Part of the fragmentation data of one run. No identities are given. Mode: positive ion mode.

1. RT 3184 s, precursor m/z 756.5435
strong (>30%): 184.0708
medium (5-30%): 146.9798 572.4653 696.4566
weak (<5%): 550.4830 573.4680 697.4606 756.5365

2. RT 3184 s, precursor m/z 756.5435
strong (>30%): 696.5125 697.5146
medium (5-30%): 184.0037 572.4794 573.4921 695.5425

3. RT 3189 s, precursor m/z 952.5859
strong (>30%): 526.5157 610.4891 612.0631 621.3937 636.4867 691.6652 758.7388 790.7091 803.6544 849.8478 890.7009 924.6111 934.6510 935.7841
medium (5-30%): 635.5151 692.8347 717.4664 892.5756

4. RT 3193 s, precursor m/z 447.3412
strong (>30%): 184.1872 223.1468 289.1648 429.4319 431.1828 438.4576
medium (5-30%): 411.4277

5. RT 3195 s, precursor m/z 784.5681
strong (>30%): 184.0756
medium (5-30%): 184.9897 686.6818 725.5239
weak (<5%): 497.2159 724.8386

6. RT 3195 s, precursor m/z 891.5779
strong (>30%): 631.6237 708.7479 746.6210 785.2279 873.5945
medium (5-30%): 283.1576 462.3120 609.9119 630.7991 688.6583 706.7919 763.4242 780.6343 820.8503 831.4639 832.8113 847.9132 849.5747

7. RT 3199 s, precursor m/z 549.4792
strong (>30%): 95.0844 97.1000 109.0998 121.0996 123.1153 135.1150 549.4802
medium (5-30%): 93.0688 107.0842 111.1155 137.1306 149.1304 151.1459 211.2024 219.2070 237.2179 239.2332 265.2495

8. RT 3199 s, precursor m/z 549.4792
strong (>30%): 123.0458 211.2326 237.2009 239.2326 265.3108 297.3046 475.5308 493.5370
medium (5-30%): 149.1714 163.1387 219.2014 263.2681 275.2626 299.3461 460.9248 494.4371 531.5445

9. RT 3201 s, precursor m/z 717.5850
strong (>30%): 184.0823 184.9838 700.6382
medium (5-30%): 186.0661 499.5462 549.5057 620.6067 698.9218
weak (<5%): 662.2383

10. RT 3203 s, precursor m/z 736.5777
strong (>30%): 184.0281 718.6317
medium (5-30%): 185.0021 186.0332

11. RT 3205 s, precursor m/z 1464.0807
strong (>30%): 732.6198
medium (5-30%): 705.7095 706.6093 746.6296 758.6429 915.6868 941.7073
weak (<5%): 733.4081 759.6678

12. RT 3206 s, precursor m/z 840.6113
strong (>30%): 476.4384 655.6838 699.6085 780.8896 781.6664 822.7793
medium (5-30%): 183.9994 502.2850 624.2571 657.5487 668.9783 700.3716 742.6354 746.8181 755.6572 779.9694 797.7272 823.6132

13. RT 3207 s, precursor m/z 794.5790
strong (>30%): 184.1266 611.5520 735.7045
medium (5-30%): 185.1232 186.0410 463.6589 609.6981 614.7395 632.7198 652.6718 751.4136 776.7316
weak (<5%): 238.0791 610.7066 653.5933 736.4176 777.5737

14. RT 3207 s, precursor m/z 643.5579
strong (>30%): 91.0532 93.0688 95.0844 107.0842 109.0999 121.0996 135.1151
medium (5-30%): 97.1000 105.0687 111.1154 119.0841 123.1153 131.0840 133.0994 137.1308 145.0993 149.1304 191.1767

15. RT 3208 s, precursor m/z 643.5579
strong (>30%): 285.2877 341.3702 359.2610
medium (5-30%): 145.0641 173.0281 191.0777 197.1807 201.1464 215.1241 219.1465 267.1521 303.2814 323.2752 345.2902 353.3203 551.5854 569.6271 587.6588

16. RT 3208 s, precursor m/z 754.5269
strong (>30%): 146.9798 184.0708 549.4804 571.4616
medium (5-30%): 695.4528 754.5242

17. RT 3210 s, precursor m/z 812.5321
strong (>30%): 492.4194 627.5974 671.9177 672.6013 711.7854 714.6628 753.6124 769.8640 794.8400
medium (5-30%): 184.1282 224.1171 406.3443 506.4373 611.5088 613.8346 706.5298 724.5138 752.5779

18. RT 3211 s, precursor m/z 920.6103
strong (>30%): 716.5243 780.7092 797.6241 862.8724 903.7999 906.8737 915.2308
medium (5-30%): 294.0030 411.1145 534.3939 538.8076 631.6800 697.7554 699.4584 800.3859 859.3060 877.4540 902.7712

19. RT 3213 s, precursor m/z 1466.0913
strong (>30%): 732.6562 733.6476 734.6299
medium (5-30%): 706.6391 707.6428 708.6967 746.6660 747.6777 758.6046 759.6373 760.7280 916.7618 942.6278 1406.1470 1407.1968
weak (<5%): 748.7477 772.7289

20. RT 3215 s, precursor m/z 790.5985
strong (>30%): 183.9678 731.6273
medium (5-30%): 598.2066 605.7922 610.4039 628.7463 649.6711 692.3887 730.6685 747.6317

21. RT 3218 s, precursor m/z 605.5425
strong (>30%): 95.0844 109.0998 605.5421
medium (5-30%): 97.1000 111.1154 121.0996 123.1153 135.1150 137.1306 149.1304 151.1460 247.2386 265.2489 267.2644
weak (<5%): 107.0843 125.1307 163.1458 165.1615

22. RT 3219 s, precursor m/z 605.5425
strong (>30%): 265.2473 267.2588 321.2838
medium (5-30%): 137.1525 149.1194 151.0993 163.2039 165.2004 247.1896 249.3156 341.3376 531.6671 549.6639
weak (<5%): 135.0999 177.0999

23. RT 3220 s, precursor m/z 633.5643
strong (>30%): 95.0844 96.0877 109.0999
medium (5-30%): 91.0530 93.0687 94.0724 97.1001 98.1034 107.0843 110.1033 111.1154 121.0997 122.1028 123.1153 124.1185 135.1150 137.1307 633.5669

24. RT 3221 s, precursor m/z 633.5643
strong (>30%): 291.2738 292.2838 347.3073 348.3826 349.3530 559.6362
medium (5-30%): 250.2463 265.3176 267.3200 268.2991 269.3076 273.3194 274.3312 275.3075 293.3222 294.3306 577.5496 615.5858

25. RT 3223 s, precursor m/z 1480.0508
strong (>30%): 720.6782 721.5981 758.6100 759.6779
medium (5-30%): 722.6200 732.5792 733.6436 734.6771 735.6805 746.6767 747.6696 760.6630 772.7285 773.6349 904.7723 942.7585 1225.9932 1420.1816

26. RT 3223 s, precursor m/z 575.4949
strong (>30%): 93.0688 95.0844 97.1000 109.0999 111.1155 121.0996 123.1152 135.1150 149.1304 575.4955
medium (5-30%): 107.0842 137.1306 153.1254 163.1460 219.2075 237.2180 247.2385 265.2490

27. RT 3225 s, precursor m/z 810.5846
strong (>30%): 184.0261
medium (5-30%): 185.0809 186.0350 208.1550 611.6589 709.6287 751.7654 792.8534 810.5789
weak (<5%): 508.4911 522.3104 625.5359 629.6533

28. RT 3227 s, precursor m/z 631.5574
strong (>30%): 95.0844 109.0998 631.5569
medium (5-30%): 93.0687 97.1000 107.0841 111.1155 121.0996 123.1153 125.0944 135.1150 137.1306 177.1613 267.2651 273.2542 291.2643
weak (<5%): 151.1459 175.1457

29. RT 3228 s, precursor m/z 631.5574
strong (>30%): 267.2254 273.2134 291.2176 341.2997 347.2846 557.5351
medium (5-30%): 135.0620 165.1346 175.1771 177.1286 179.1669 189.1492 249.1819 265.2872 293.2398 313.3585 329.3818 575.6133

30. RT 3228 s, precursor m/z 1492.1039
strong (>30%): 732.6795 733.6288 758.6110 759.6223
medium (5-30%): 734.6003 746.6431 747.6517 760.6016 772.6283 773.6416 942.7035 1432.1084
weak (<5%): 916.6741 1433.1097

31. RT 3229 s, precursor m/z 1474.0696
strong (>30%): 716.6312 758.7552
medium (5-30%): 714.7890 715.6190 730.7690 732.6417 742.6290 759.6929 760.6589 772.7096 899.6738 941.8354 1415.1913
weak (<5%): 756.7449 767.5420 768.7949

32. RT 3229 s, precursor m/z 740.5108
strong (>30%): 184.0709 313.2698 599.4951
medium (5-30%): 91.0532 93.0688 95.0845 105.0687 109.0999 119.0841 121.0997 123.1154 133.0995 203.1767 239.2338 330.2749 367.2798
weak (<5%): 107.0843 131.0839

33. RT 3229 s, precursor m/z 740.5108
strong (>30%): 599.5685
medium (5-30%): 184.0454 598.7147 681.6229 696.6233 697.6095

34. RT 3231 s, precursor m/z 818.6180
strong (>30%): 184.1006 633.7098 759.5460
medium (5-30%): 605.6226 649.8069 677.6917 720.5024 760.7096 800.7987 801.7236
weak (<5%): 185.2331

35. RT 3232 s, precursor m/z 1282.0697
strong (>30%): 673.0948 701.1549 1265.0573
medium (5-30%): 758.6108 801.1566 1077.5382 1263.8848 1282.0847
weak (<5%): 703.2979 733.6738 1025.3236

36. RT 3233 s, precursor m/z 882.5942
strong (>30%): 183.9745 702.6643 822.4847 864.6724 865.5934
medium (5-30%): 207.9420 346.4011 478.1765 502.4536 504.4712 628.3121 795.6379 823.9259

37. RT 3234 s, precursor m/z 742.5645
strong (>30%): 184.0051 683.5496
weak (<5%): 482.5574

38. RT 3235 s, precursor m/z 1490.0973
strong (>30%): 732.6439 758.6552
medium (5-30%): 746.6115 772.7012 941.6539 1431.1075
weak (<5%): 731.8478 915.6753

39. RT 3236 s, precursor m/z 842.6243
strong (>30%): 184.0023
medium (5-30%): 600.4415 635.6561 657.6127 659.8104 781.6111 782.8757 798.5811 824.7761 825.6791
weak (<5%): 464.3131 686.8328

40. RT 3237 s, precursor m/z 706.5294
strong (>30%): 184.0001
medium (5-30%): 185.1414 646.4984 706.5282
weak (<5%): 690.4640

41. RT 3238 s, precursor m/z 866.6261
strong (>30%): 649.5530 808.4120 849.6223
medium (5-30%): 184.1077 305.1689 427.3572 430.2235 431.3842 465.3700 483.4087 570.6148 583.3094 611.2523 631.5349 684.4301 699.5824 705.3689 769.7928

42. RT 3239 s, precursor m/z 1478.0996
strong (>30%): 720.5898 758.6071
medium (5-30%): 718.6910 719.7256 732.6012 734.6400 746.7378 759.6653 772.6483 903.6261 941.7118 1419.1311

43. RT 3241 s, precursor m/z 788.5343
strong (>30%): 184.1028 603.6362 729.6471
medium (5-30%): 184.8921 503.2000 532.2737 598.6753 647.6559 728.5642
weak (<5%): 690.3096 713.9467 745.5411

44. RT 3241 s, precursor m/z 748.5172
strong (>30%): 390.2708
medium (5-30%): 184.0171 359.2588 388.2664 563.5951 730.5969
weak (<5%): 185.0789

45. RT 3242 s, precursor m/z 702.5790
strong (>30%): 184.0708 522.5170
medium (5-30%): 256.2603 266.2817 284.2909 302.3017 339.2853

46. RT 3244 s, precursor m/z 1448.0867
strong (>30%): 690.6025 758.6387
medium (5-30%): 704.6102 772.7418 941.7054 1389.1670
weak (<5%): 873.6818

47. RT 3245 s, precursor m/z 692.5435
strong (>30%): 184.0876 185.0582
medium (5-30%): 185.9995 237.2121 450.4366 451.5103 481.4685 509.5368 569.5992 592.5769 617.8725 651.7206 677.3018
weak (<5%): 482.3752

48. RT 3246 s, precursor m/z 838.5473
strong (>30%): 464.4224 653.7396 696.9543 741.1178 779.5647 820.9061
medium (5-30%): 311.1844 556.6068 597.2507 629.5732 631.4744 655.7648 676.4843 715.6708 751.5223 801.6089 806.6019 817.4916

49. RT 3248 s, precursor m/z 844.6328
strong (>30%): 184.0364 659.6783
medium (5-30%): 185.0791 185.9893 637.7017 661.6061 677.6360 784.6652 785.6132 826.7233
weak (<5%): 520.5168 541.5299 786.6954

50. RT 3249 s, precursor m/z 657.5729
strong (>30%): 95.0844 97.1000 109.0999 121.0996 135.1151 657.5714
medium (5-30%): 93.0688 107.0843 111.1155 123.1153 125.0946 133.0992 137.1308 147.1150 149.1304 175.1455 247.2382 265.2491

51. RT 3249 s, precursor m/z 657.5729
strong (>30%): 265.2993 301.3200 319.3331 339.2616 375.3705 583.6442
medium (5-30%): 149.0963 163.1300 189.1374 205.1752 219.1367 233.1777 247.1579 293.2490 321.3998 323.3169 565.6120 601.6665

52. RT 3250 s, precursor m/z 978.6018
strong (>30%): 784.8833
medium (5-30%): 349.7364 362.1603 370.1239 552.4579 631.7239 688.3763 696.4119 860.6034 868.1672 918.9037 959.6923 960.6439 961.5420
weak (<5%): 541.7397 619.6083 723.7135

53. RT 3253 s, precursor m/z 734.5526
strong (>30%): 184.0091
medium (5-30%): 185.0979
weak (<5%): 610.7265

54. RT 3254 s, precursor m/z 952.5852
strong (>30%): 256.1649 302.9784 487.3090 584.6672 613.5438 739.7141 798.5560 822.4441 865.8171 892.6080 934.6202
medium (5-30%): 548.4890 692.6000 709.6774 784.7032 808.7792 881.4747 916.9371

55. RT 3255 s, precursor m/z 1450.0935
strong (>30%): 690.6007 691.6173 758.6594 759.6354
medium (5-30%): 692.6016 704.6053 705.6441 760.6338 772.6225 773.6392 941.6351 942.6902 1390.0779
weak (<5%): 874.7026

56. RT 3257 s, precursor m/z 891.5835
strong (>30%): 631.6735 708.4501 806.6068 832.6866 833.5870 869.7212 873.7976
medium (5-30%): 305.1564 467.3348 612.5149 709.2736 746.7035 760.4537 780.4624 831.7354 847.2194 872.2476 874.8727

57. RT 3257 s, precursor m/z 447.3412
strong (>30%): 141.0963 195.2206 390.1719 401.6725 430.3812 430.9990
medium (5-30%): 289.2193 363.4234

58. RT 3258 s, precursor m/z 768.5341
strong (>30%): 709.6021
medium (5-30%): 184.0919 585.6295 627.6171
weak (<5%): 502.1758

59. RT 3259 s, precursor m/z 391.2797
strong (>30%): 149.0462 279.2031 293.3233
medium (5-30%): 109.1262 113.0004 151.1390 195.1503 211.1478 231.2662 261.2907 285.3043 301.2963 335.1738 347.3842 355.3395

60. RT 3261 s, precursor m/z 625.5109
strong (>30%): 91.0532 93.0689 95.0845 97.1001 105.0687 107.0843 109.0999 119.0842 121.0997 133.0996 135.1152 339.2849
medium (5-30%): 117.0685 123.1154 131.0840 147.1150 149.1305 203.1767

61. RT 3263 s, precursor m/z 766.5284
strong (>30%): 184.0707 339.2847 625.5100
medium (5-30%): 91.0531 93.0688 95.0844 97.1000 105.0686 107.0842 109.0999 119.0841 121.0996 133.0994 135.1150 203.1765 265.2489 330.2749 393.2949

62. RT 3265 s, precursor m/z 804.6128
strong (>30%): 745.5759 761.7029
medium (5-30%): 184.0879 500.3960 522.0220 540.2292 549.3989 621.4981 624.6287 681.4266 769.8419 785.3575

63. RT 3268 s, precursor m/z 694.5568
strong (>30%): 184.0710
medium (5-30%): 185.0745 186.0751

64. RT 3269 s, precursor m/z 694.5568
strong (>30%): 184.0860 185.0182
medium (5-30%): 186.1327 571.5043
weak (<5%): 484.4996

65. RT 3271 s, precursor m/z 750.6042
strong (>30%): 184.0707 185.0744 186.0750
medium (5-30%): 187.0788

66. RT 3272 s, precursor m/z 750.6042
strong (>30%): 184.1174 741.2965
medium (5-30%): 185.2078 186.1028 486.3290 499.2576 566.5859 624.6058 625.5139 626.5554 706.8734 715.6857 731.8311 733.5911

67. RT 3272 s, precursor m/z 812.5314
strong (>30%): 753.5603
medium (5-30%): 184.0885 208.0185 465.3955 530.2055 605.6459 628.5084 632.7788 689.6174 714.7965 715.5580 717.3519 776.9917
weak (<5%): 631.7162

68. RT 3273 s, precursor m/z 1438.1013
strong (>30%): 692.6228 746.6274
medium (5-30%): 690.6295 691.7197 706.6027 747.6320 748.7287 760.6445 929.6891 1379.0764
weak (<5%): 875.7179

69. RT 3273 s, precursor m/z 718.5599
strong (>30%): 183.9847
medium (5-30%): 185.0538 477.4118

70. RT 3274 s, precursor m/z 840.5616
strong (>30%): 184.1958 655.8476 742.7574 781.6578 822.7551
medium (5-30%): 460.2800 476.4048 502.2516 511.4949 544.3329 657.5583 760.5710 771.6327 779.6952 780.8042 806.7502 821.8179 823.7260

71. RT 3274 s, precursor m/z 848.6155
strong (>30%): 184.0706 665.4311
medium (5-30%): 299.9530
weak (<5%): 180.1872 461.8568

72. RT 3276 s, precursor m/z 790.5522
strong (>30%): 184.0443 605.6019
medium (5-30%): 550.3790 649.5535 747.5798
weak (<5%): 731.5967

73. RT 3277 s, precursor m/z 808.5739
strong (>30%): 628.6611 646.7390
medium (5-30%): 183.9807 264.2715 616.7639 630.6927 749.7468

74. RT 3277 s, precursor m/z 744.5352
strong (>30%): 184.0316 602.5966 603.5942
medium (5-30%): 185.1228 601.7137

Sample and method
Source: Homo sapiens
Instrument: LTQ Orbitrap Velos
Extract: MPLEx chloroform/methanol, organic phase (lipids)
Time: 0 h
Method: lipidomics LC-MS/MS, positive mode, C18 column, LTQ Orbitrap Velos
Strain: Calu-3
Treatment: pandemic H1N1 influenza virus (Cal04)
Material: cultured lung cells, lipid extract
Data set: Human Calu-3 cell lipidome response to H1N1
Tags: omics, lipidomics, H7N9
MassIVE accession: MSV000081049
